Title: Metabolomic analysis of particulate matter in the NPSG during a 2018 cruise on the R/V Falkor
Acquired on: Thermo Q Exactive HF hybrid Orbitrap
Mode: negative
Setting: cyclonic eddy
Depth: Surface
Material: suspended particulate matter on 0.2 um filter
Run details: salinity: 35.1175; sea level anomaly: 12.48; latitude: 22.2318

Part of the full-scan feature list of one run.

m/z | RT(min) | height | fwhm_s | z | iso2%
65.013 | 20.43 | 9.9e5 | 12 | - | -
134.035 | 20.43 | 8.3e5 | 11 | - | -
131.035 | 20.43 | 7.6e5 | 12 | - | -
107.024 | 20.43 | 6.7e5 | 10 | - | -
66.009 | 20.43 | 6.2e5 | 12 | - | -
106.040 | 20.45 | 8.1e6 | 16 | - | -
68.013 | 20.45 | 1.8e6 | 11 | - | -
91.029 | 20.45 | 1.7e6 | 12 | 1 | -
132.056 | 20.45 | 1.6e6 | 35 | - | -
148.051 | 20.45 | 1.1e6 | 12 | - | -
136.051 | 20.45 | 1.1e6 | 12 | - | -
120.056 | 20.45 | 8.6e5 | 6 | - | -
163.062 | 20.45 | 7.5e5 | 12 | - | -
95.024 | 20.45 | 6.4e5 | 12 | - | -
150.066 | 20.45 | 5.9e5 | 33 | - | -
109.040 | 20.46 | 3.5e6 | 5 | - | -
156.942 | 20.46 | 9.1e5 | 28 | - | -
60.983 | 20.51 | 9.8e5 | 12 | - | -
140.965 | 20.52 | 1.9e6 | 23 | - | -
130.040 | 20.52 | 7.0e5 | 4 | - | -
61.017 | 20.54 | 6.3e5 | 4 | - | -
180.957 | 20.58 | 2.6e6 | 32 | 1 | 15
222.915 | 20.61 | 7.7e5 | 33 | - | -
286.923 | 20.63 | 9.2e5 | 50 | - | -
122.035 | 20.63 | 7.6e5 | 9 | - | -
118.040 | 20.63 | 6.2e5 | 6 | - | -
262.908 | 20.64 | 6.5e5 | 32 | - | -
312.902 | 20.66 | 1.4e6 | 47 | - | -
60.983 | 20.66 | 1.0e6 | 5 | - | -
60.967 | 20.67 | 7.9e5 | 6 | - | -
246.930 | 20.69 | 2.3e6 | 47 | - | -
250.921 | 20.69 | 1.1e6 | 45 | - | -
96.987 | 20.70 | 2.8e6 | 14 | - | -
60.983 | 20.72 | 1.1e6 | 21 | - | -
328.879 | 20.75 | 6.6e5 | 37 | - | -
524.831 | 20.79 | 6.5e5 | 45 | - | -
352.895 | 20.81 | 1.2e6 | 52 | - | -
283.906 | 20.81 | 8.5e5 | 32 | - | -
121.051 | 20.81 | 6.8e5 | 6 | - | -
61.001 | 20.84 | 1.2e6 | 52 | - | -
291.895 | 20.85 | 6.5e5 | 44 | - | -
418.867 | 20.87 | 1.2e6 | 43 | - | -
442.851 | 20.87 | 8.4e5 | 43 | - | -
389.871 | 20.94 | 1.8e6 | 49 | 2 | -
303.903 | 20.94 | 1.7e6 | 56 | - | -
357.386 | 20.96 | 5.9e5 | 15 | - | -
61.001 | 20.97 | 8.9e5 | 6 | - | -
107.035 | 20.99 | 3.3e6 | 7 | - | -
145.051 | 20.99 | 1.3e6 | 10 | - | -
122.035 | 20.99 | 9.6e5 | 8 | - | -
148.051 | 20.99 | 9.2e5 | 8 | - | -
105.045 | 20.99 | 8.9e5 | 9 | - | -
131.035 | 20.99 | 6.9e5 | 13 | - | -
163.062 | 20.99 | 6.4e5 | 9 | - | -
130.040 | 20.99 | 6.4e5 | 11 | - | -
568.813 | 21.00 | 9.2e5 | 48 | - | -
356.885 | 21.02 | 2.0e6 | 53 | 1 | -
548.817 | 21.03 | 1.1e6 | 45 | - | -
60.870 | 21.05 | 5.8e5 | 5 | - | -
60.992 | 21.11 | 5.8e8 | 719 | - | -
336.889 | 21.12 | 1.7e6 | 57 | - | -
65.013 | 21.14 | 1.0e6 | 6 | - | -
364.874 | 21.14 | 5.9e5 | 48 | - | -
122.966 | 21.15 | 3.4e7 | 57 | 1 | 1
188.939 | 21.17 | 4.1e7 | 55 | - | -
621.793 | 21.17 | 6.3e5 | 16 | - | -
409.867 | 21.18 | 2.0e6 | 52 | - | -
495.836 | 21.20 | 1.5e6 | 46 | - | -
166.957 | 21.23 | 1.6e7 | 58 | - | -
60.983 | 21.23 | 1.2e6 | 10 | - | -
397.860 | 21.23 | 6.2e5 | 46 | - | -
417.856 | 21.27 | 5.8e5 | 12 | - | -
96.987 | 21.28 | 4.3e6 | 48 | - | -
515.832 | 21.28 | 1.5e6 | 40 | - | -
164.963 | 21.28 | 1.2e6 | 50 | - | -
792.243 | 21.28 | 7.4e5 | 19 | - | -
230.947 | 21.28 | 6.9e5 | 26 | - | -
272.922 | 21.30 | 4.3e6 | 53 | 1 | -
84.989 | 21.30 | 1.7e6 | 34 | - | -
61.001 | 21.30 | 7.5e5 | 4 | - | -
652.790 | 21.31 | 2.7e6 | 38 | - | -
601.804 | 21.31 | 2.0e6 | 36 | - | -
462.850 | 21.33 | 1.3e6 | 49 | - | -
344.878 | 21.33 | 6.3e5 | 48 | - | -
348.888 | 21.34 | 2.0e6 | 38 | - | -
336.901 | 21.34 | 1.4e6 | 43 | - | -
106.040 | 21.37 | 7.6e6 | 24 | 1 | -
109.040 | 21.37 | 2.8e6 | 20 | - | -
732.094 | 21.37 | 1.4e6 | 16 | - | -
131.035 | 21.37 | 7.9e5 | 5 | - | -
134.035 | 21.37 | 7.4e5 | 10 | - | -
824.726 | 21.39 | 1.7e7 | 33 | 1 | -
628.771 | 21.39 | 1.1e6 | 22 | - | -
758.752 | 21.39 | 9.1e5 | 29 | - | -
813.733 | 21.39 | 7.8e5 | 28 | - | -
206.949 | 21.40 | 5.7e6 | 51 | - | -
296.919 | 21.40 | 2.9e6 | 43 | - | -
310.878 | 21.40 | 2.4e6 | 21 | - | -
204.913 | 21.40 | 1.5e6 | 21 | - | -
189.942 | 21.40 | 9.7e5 | 52 | - | -
